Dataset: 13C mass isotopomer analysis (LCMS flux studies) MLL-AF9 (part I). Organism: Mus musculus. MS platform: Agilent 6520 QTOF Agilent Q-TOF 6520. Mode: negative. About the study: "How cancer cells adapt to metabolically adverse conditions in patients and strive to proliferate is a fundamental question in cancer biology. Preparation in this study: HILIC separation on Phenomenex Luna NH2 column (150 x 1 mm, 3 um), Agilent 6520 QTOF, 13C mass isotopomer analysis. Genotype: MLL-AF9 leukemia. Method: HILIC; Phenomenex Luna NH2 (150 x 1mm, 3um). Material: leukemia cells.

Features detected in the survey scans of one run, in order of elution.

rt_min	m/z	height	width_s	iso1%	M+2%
7.48	528.107	1.4e3	28	-	-
7.48	674.488	1.3e3	24	-	-
7.49	286.977	3.7e3	22	-	-
7.49	832.521	1.8e3	25	-	-
7.49	251.023	1.8e3	20	-	-
7.51	294.072	2.7e3	6	-	-
7.51	815.559	1.5e3	30	-	-
7.53	841.574	3.2e3	27	-	-
7.53	827.591	1.7e3	103	-	-
7.53	272.006	1.6e3	21	-	-
7.53	678.540	1.4e3	32	-	-
7.54	677.464	2.8e3	8	-	-
7.54	891.590	2.5e3	23	65	-
7.58	806.505	5.2e3	38	-	-
7.58	536.503	1.7e3	67	56	-
7.59	181.965	5.3e3	40	-	-
7.59	912.569	2.5e3	108	-	-
7.61	129.092	1.3e3	55	-	-
7.63	600.505	1.5e3	28	-	-
7.64	687.605	1.6e3	82	-	-
7.68	762.513	3.5e3	110	-	-
7.68	720.495	2.0e3	55	-	-
7.69	767.526	2.3e3	16	-	-
7.69	417.318	1.4e3	7	-	-
7.71	849.653	1.3e3	7	72	-
7.74	726.525	4.9e3	90	55	-
7.74	844.576	2.7e3	10	-	-
7.74	847.631	2.7e3	16	-	-
7.74	788.527	2.5e3	99	-	-
7.76	763.517	2.1e3	49	-	-
7.76	395.271	1.3e3	13	-	-
7.79	826.591	3.0e3	81	-	-
7.79	873.449	2.1e3	34	50	-
7.79	329.094	1.6e3	8	-	-
7.79	832.532	1.5e3	7	-	-
7.81	599.499	3.6e3	51	-	-
7.81	677.537	2.5e3	19	-	-
7.81	767.534	2.3e3	16	-	-
7.81	620.443	1.9e3	32	-	-
7.81	215.032	1.5e3	29	-	-
7.83	803.573	5.8e3	123	-	-
7.83	597.527	3.1e3	73	-	-
7.83	756.513	1.8e3	41	-	-
7.84	187.107	2.7e3	62	-	-
7.86	721.498	1.3e3	96	-	-
7.91	701.512	3.0e3	76	-	-
7.91	728.544	2.4e3	134	53	23
7.93	271.101	2.1e3	13	-	-
7.94	755.534	4.2e3	48	-	-
7.94	811.524	3.6e3	132	-	-
7.94	232.923	3.5e3	37	-	-
7.94	312.908	1.7e3	17	-	-
7.96	286.914	1.5e3	16	-	-
7.98	830.574	3.3e3	85	-	-
7.98	718.457	2.9e3	38	72	-
7.98	702.535	2.4e3	42	-	-
7.98	839.543	1.2e3	76	-	-
7.99	258.920	4.1e3	44	-	-
7.99	208.933	3.6e3	38	-	-
7.99	675.483	3.5e3	69	-	-
7.99	852.604	1.6e3	82	-	-
7.99	251.103	1.6e3	60	-	-
7.99	699.496	1.3e3	61	-	-
8.01	321.125	2.3e3	22	-	-
8.03	660.541	3.4e3	71	-	-
8.04	312.907	1.8e3	16	32	66
8.04	703.527	1.7e3	92	-	-
8.06	648.470	2.0e3	59	-	-
8.06	577.484	2.0e3	7	-	-
8.06	198.954	1.8e3	32	-	-
8.08	465.149	2.6e3	17	-	-
8.08	119.040	2.6e3	26	-	-
8.08	956.971	2.2e3	12	-	-
8.08	502.100	2.0e3	115	-	-
8.09	661.534	3.4e3	73	41	-
8.09	673.483	2.8e3	77	46	-
8.09	831.578	1.6e3	66	-	-
8.11	808.520	4.8e3	53	-	-
8.11	812.530	2.0e3	87	51	-
8.11	329.091	1.8e3	33	-	-
8.11	154.946	1.8e3	47	-	-
8.13	737.538	1.9e3	44	-	-
8.13	210.930	1.4e3	18	-	-
8.14	631.505	2.8e3	64	46	98
8.14	271.099	1.9e3	170	-	-
8.16	838.541	4.1e3	94	-	-
8.16	864.562	3.6e3	113	-	-
8.16	871.571	3.0e3	113	-	-
8.16	620.444	2.3e3	37	-	-
8.16	580.078	1.3e3	54	-	-
8.16	330.919	1.2e3	46	-	-
8.18	783.504	5.5e3	36	-	-
8.18	272.980	2.8e3	39	-	-
8.18	345.090	2.8e3	50	-	-
8.18	271.980	1.6e3	22	-	-
8.18	388.130	1.4e3	42	-	-
8.18	515.278	1.3e3	123	-	-
8.18	853.579	1.2e3	19	70	-
8.19	847.638	3.9e3	59	-	-
8.19	829.578	3.2e3	93	-	-
8.19	286.927	1.5e3	7	-	-
8.19	697.174	1.5e3	197	-	-
8.21	583.150	1.4e3	11	-	-
8.23	821.555	5.4e3	105	60	26
8.23	270.974	4.2e3	42	-	-
8.23	369.240	3.5e3	189	-	-
8.23	224.018	1.8e3	5	-	-
8.23	173.091	1.6e3	23	-	-
8.24	749.533	4.3e3	136	-	-
8.24	678.457	3.7e3	73	-	-
8.24	465.157	2.6e3	6	-	-
8.24	767.542	1.9e3	82	-	-
8.24	329.093	1.6e3	23	-	-
8.26	392.120	1.7e3	16	-	-
8.26	581.073	1.6e3	72	-	-
8.26	943.511	1.4e3	72	-	-
8.26	845.580	1.3e3	6	-	-
8.28	634.518	3.6e3	37	-	-
8.28	874.575	2.6e3	33	-	-
8.29	215.069	2.9e3	22	-	-
8.29	636.527	2.7e3	26	46	-
8.29	309.081	2.7e3	37	-	-
8.29	987.585	2.2e3	29	40	-
8.29	198.991	1.8e3	16	-	-
8.29	503.164	1.2e3	21	-	-
8.31	74.024	3.8e3	23	-	-
8.31	289.060	1.6e3	30	-	-
8.33	677.471	3.6e3	11	-	-
8.33	982.572	2.5e3	26	-	-
8.33	963.582	1.3e3	25	-	-
8.34	873.569	4.3e3	34	-	-
8.34	936.562	3.6e3	31	37	-
8.34	217.116	3.1e3	38	-	-
8.34	932.555	2.2e3	29	-	-
8.34	635.524	2.0e3	30	-	-
8.34	582.150	1.5e3	33	-	-
8.34	192.997	1.3e3	26	-	-
8.36	907.539	2.0e3	32	-	-
8.36	756.537	1.4e3	30	45	-
8.36	687.607	1.3e3	48	-	-
8.38	875.575	2.9e3	31	51	-
8.38	962.578	2.9e3	30	-	-
8.38	650.460	2.0e3	46	-	-
8.38	958.571	1.8e3	29	-	-
8.38	583.156	1.8e3	40	38	-
8.38	727.530	1.5e3	62	-	-
8.38	626.534	1.3e3	25	44	-
8.39	872.576	2.5e3	75	-	-
8.39	790.553	1.5e3	26	-	-
8.41	148.990	2.6e3	28	-	-
8.41	311.087	2.3e3	38	-	-
8.41	849.625	2.2e3	18	-	-
8.41	225.082	1.6e3	25	-	-
8.41	908.542	1.6e3	31	-	-
8.41	763.528	1.3e3	24	-	-
8.41	249.974	1.2e3	69	-	-
8.41	208.937	1.2e3	7	-	-
8.43	298.989	4.9e3	25	-	-
8.43	225.024	4.5e3	30	-	-
8.43	222.014	2.7e3	30	-	-
8.43	303.005	2.6e3	12	-	-
8.43	581.148	2.2e3	38	-	-
8.43	839.522	1.4e3	14	-	-
8.44	829.286	1.6e3	90	-	-
8.44	581.074	1.5e3	9	-	-
8.46	115.021	3.2e3	32	-	-
8.46	679.462	1.3e3	15	-	-
8.48	465.144	2.8e3	12	-	-
8.48	224.020	2.3e3	21	-	-
8.49	117.027	2.1e3	29	-	-
8.49	599.240	1.6e3	41	-	-
8.49	844.589	1.5e3	14	-	-
8.49	893.502	1.3e3	30	-	-
8.53	387.069	1.4e3	17	-	-
8.53	445.227	1.4e3	53	-	-
8.54	181.044	1.2e3	6	-	-
8.56	186.045	5.7e3	24	-	-
8.56	190.054	5.4e3	23	-	-
8.56	187.111	2.5e3	43	-	-
8.56	820.542	2.0e3	14	-	-
8.56	401.048	1.4e3	63	-	-
8.56	288.984	1.4e3	25	-	-
8.61	786.523	1.5e3	73	-	-
8.61	600.502	1.2e3	36	-	-
8.63	889.586	2.9e3	132	-	-
8.63	134.893	1.4e3	51	-	-
8.66	181.047	1.8e3	16	-	-
8.66	171.039	1.6e3	21	-	-
8.66	762.532	1.6e3	6	-	-
8.68	889.599	2.5e3	17	-	-
8.68	129.044	1.3e3	15	-	-
8.69	785.516	3.7e3	72	-	-
8.69	760.504	2.8e3	54	-	-
8.69	244.130	2.0e3	38	-	-
8.73	225.086	1.8e3	23	-	-
8.74	849.618	2.4e3	13	-	-
8.74	823.558	1.4e3	44	-	-
8.74	258.919	1.3e3	4	-	-
8.76	729.558	1.2e3	23	-	-
8.78	109.040	5.6e3	33	-	-
8.78	465.140	2.9e3	12	-	-
8.78	313.111	1.7e3	28	-	-
8.78	217.001	1.4e3	6	-	-
8.79	762.545	2.0e3	18	50	-
8.83	218.992	2.1e3	34	-	-
8.83	339.035	1.7e3	20	-	-
8.84	658.576	1.6e3	64	-	-
8.84	515.277	1.4e3	75	-	-
8.84	388.131	1.2e3	22	-	-
8.86	205.017	3.9e3	39	-	-
8.86	119.035	3.1e3	152	-	-
8.86	365.053	1.8e3	32	-	-
8.86	523.109	1.4e3	131	-	-
8.86	235.180	1.4e3	39	-	-
8.88	782.547	1.7e3	65	-	-
8.88	329.089	1.6e3	44	-	-
8.88	599.238	1.5e3	35	-	-
8.88	546.280	1.5e3	16	-	-
8.89	401.048	1.8e3	50	-	-
8.89	208.934	1.3e3	13	-	-
8.89	152.995	1.2e3	21	-	-
8.91	437.265	4.2e3	14	24	-
8.93	172.061	3.9e3	44	-	-
8.93	131.081	2.6e3	33	-	-
8.93	695.174	2.2e3	235	-	-
8.93	582.256	1.9e3	16	-	-
8.93	171.042	1.7e3	18	-	-
8.93	629.278	1.4e3	56	-	-
8.94	522.109	3.0e3	156	-	-
8.94	326.034	2.5e3	75	-	-
8.96	443.232	2.6e3	26	-	-
8.96	638.208	2.4e3	357	42	-
8.96	522.281	2.4e3	16	-	-
8.96	172.094	2.1e3	18	-	-
8.96	510.314	1.8e3	12	-	-
8.96	445.223	1.6e3	28	-	-
8.96	852.616	1.3e3	11	-	-
8.98	327.031	4.5e3	187	-	-
8.98	365.134	3.5e3	31	28	-
8.98	465.144	3.4e3	78	-	-
8.98	399.051	3.0e3	149	-	-
8.98	174.086	2.7e3	33	-	-
8.98	197.807	1.5e3	24	-	-
8.98	816.567	1.3e3	12	-	-
8.99	302.053	1.7e3	25	-	-
8.99	391.283	1.6e3	8	-	-
8.99	401.108	1.3e3	32	-	-
8.99	331.107	1.3e3	11	-	-
9.01	311.165	1.4e3	67	-	-
9.01	715.184	1.2e3	89	-	-
9.03	326.035	2.6e3	83	-	-
9.03	763.561	1.4e3	7	-	-
9.04	207.068	3.1e3	69	-	-
9.04	321.077	1.5e3	31	-	-
9.04	657.571	1.4e3	34	-	-
9.06	579.076	3.6e3	177	-	-
9.06	538.314	2.2e3	17	43	-
9.06	678.473	1.9e3	32	-	-
9.06	248.043	1.5e3	85	-	-
9.06	144.029	1.3e3	35	-	-
9.06	517.146	1.2e3	9	-	-
9.08	830.587	1.8e3	22	-	-
9.09	697.175	1.9e3	85	-	-
9.09	347.090	1.7e3	54	-	-
9.11	646.455	2.5e3	16	-	-
9.11	675.484	2.2e3	16	-	-
9.11	502.100	2.0e3	95	-	-
9.11	844.577	1.3e3	47	-	-
9.13	160.060	2.5e3	41	-	-
9.13	703.519	1.4e3	32	-	-
9.13	599.230	1.3e3	9	-	-
9.13	850.621	1.3e3	37	-	-
9.14	762.558	2.9e3	12	-	-
9.14	520.265	2.4e3	16	-	-
9.14	126.019	1.9e3	46	-	-
9.14	248.045	1.5e3	8	-	-
9.16	688.491	4.8e3	158	-	-
9.16	647.464	4.5e3	94	46	25
9.16	702.525	1.6e3	45	-	-
9.16	696.177	1.5e3	156	-	-
9.16	364.149	1.5e3	21	-	-
9.18	466.143	1.3e3	26	-	-
9.18	790.560	1.3e3	75	-	-
9.18	316.063	1.2e3	16	-	-
9.19	747.514	5.6e3	143	-	-
9.19	212.022	4.4e3	37	-	-
9.19	849.627	2.7e3	34	-	-
9.19	675.491	2.5e3	80	-	-
9.19	660.539	2.1e3	101	-	-
9.19	312.909	1.3e3	27	-	-
9.21	846.648	3.2e3	211	-	-
9.21	676.472	2.2e3	16	-	-
9.21	580.079	1.7e3	103	-	-
9.21	699.495	1.2e3	28	-	-
9.24	806.562	4.5e3	133	-	-
9.24	322.077	2.7e3	48	-	-
9.24	389.120	1.3e3	44	-	-
9.26	673.480	3.3e3	95	45	-
9.26	261.056	2.5e3	214	-	-
9.26	130.046	2.4e3	26	-	-
9.28	203.102	3.3e3	39	-	-
9.28	217.013	2.0e3	6	-	-
9.28	330.080	2.0e3	41	-	-
9.28	711.319	1.9e3	53	-	-
9.28	829.603	1.9e3	15	-	-
9.28	801.565	1.8e3	104	-	-
9.28	251.101	1.5e3	27	-	-
9.28	330.917	1.5e3	37	-	-
9.28	868.569	1.4e3	25	-	-
9.29	501.098	5.6e3	185	-	-
9.29	765.541	4.9e3	165	-	-
9.29	208.934	2.3e3	34	-	-
9.29	289.062	1.7e3	75	-	-
9.29	445.226	1.5e3	23	-	-
9.31	496.266	5.4e3	15	33	-
9.31	701.509	2.9e3	93	-	-
9.31	689.495	2.3e3	141	-	-
9.31	633.491	2.2e3	79	-	-
9.33	215.032	1.3e3	7	-	-
9.33	316.061	1.2e3	8	-	-
9.36	869.410	1.7e3	62	-	-
9.38	581.074	2.1e3	123	-	-
9.38	400.052	1.3e3	99	-	-
9.39	773.527	1.8e3	126	-	-
9.39	276.050	1.6e3	18	-	-
9.39	571.496	1.4e3	57	-	-
9.41	331.107	1.5e3	14	-	-
9.41	321.080	1.2e3	8	-	-
9.43	129.089	1.7e3	15	-	-
9.43	634.247	1.3e3	37	-	-
9.44	178.050	5.4e3	39	-	-
9.44	805.568	4.1e3	166	-	-
9.44	864.566	1.8e3	5	-	-
9.44	773.153	1.4e3	111	-	-
9.46	998.480	1.9e3	62	62	-
9.46	391.287	1.8e3	42	-	-
9.46	171.137	1.6e3	220	-	-
9.46	850.635	1.5e3	16	-	-
9.48	189.005	2.5e3	8	-	-
9.48	329.092	1.7e3	27	-	-
9.49	134.059	2.0e3	39	-	-
9.49	864.556	1.9e3	27	-	-
9.51	848.648	3.9e3	176	-	-
9.51	130.043	2.9e3	19	-	-
9.51	807.563	2.1e3	119	-	-
9.51	133.050	1.7e3	29	-	-
9.51	874.372	1.7e3	62	-	-
9.51	176.048	1.4e3	14	-	-
9.51	121.029	1.3e3	125	-	-
9.51	517.149	1.3e3	64	-	-
9.54	443.234	2.2e3	31	-	-
9.54	829.608	1.7e3	58	-	-
9.54	401.053	1.5e3	9	-	-
9.54	304.065	1.2e3	67	-	-
9.54	195.809	1.2e3	86	-	-
9.56	70.030	2.5e3	20	-	-
9.56	997.014	2.0e3	5	-	-
9.56	819.565	1.2e3	22	-	-
9.58	821.566	2.5e3	16	-	-
9.59	164.037	3.0e3	32	-	-
9.59	95.024	2.4e3	23	-	-
9.59	285.095	2.1e3	11	-	-
9.59	249.973	1.4e3	10	-	-
9.59	325.182	1.3e3	8	-	-
9.59	191.001	1.2e3	19	-	-
9.61	445.131	2.4e3	223	-	-
9.61	388.132	1.6e3	25	-	-
9.61	271.152	1.4e3	14	-	-
9.63	189.003	3.3e3	16	-	-
9.63	509.225	1.7e3	47	-	-
9.63	523.115	1.4e3	6	-	-
9.63	263.052	1.3e3	12	-	-
9.64	678.473	1.5e3	12	-	-
9.64	316.060	1.3e3	12	-	-
9.66	311.167	1.2e3	32	-	-
9.68	849.642	3.1e3	94	-	-
9.68	728.555	1.7e3	52	-	-
9.68	913.579	1.4e3	103	-	-
9.69	207.068	2.9e3	67	-	-
9.69	230.113	1.9e3	50	-	-
9.69	702.521	1.5e3	9	-	-
9.69	830.597	1.3e3	45	-	-
9.71	868.406	3.0e3	61	-	-
9.71	748.521	2.7e3	136	-	-
9.71	823.557	1.3e3	6	-	-
9.73	763.565	1.9e3	92	-	-
9.73	276.051	1.6e3	27	-	-
9.74	772.522	3.2e3	117	-	-
9.76	344.144	2.6e3	52	-	-
9.78	715.511	4.3e3	126	-	-
9.78	185.055	1.9e3	42	-	-
9.79	288.067	1.8e3	65	-	-
9.83	351.108	1.4e3	32	-	-
9.83	249.977	1.2e3	7	-	-
9.84	116.033	1.2e3	111	-	-
9.86	331.103	2.9e3	20	-	-
9.86	125.071	1.9e3	56	-	-
9.86	316.065	1.4e3	9	-	-
9.86	330.126	1.2e3	6	-	-
9.88	762.563	3.5e3	93	-	-
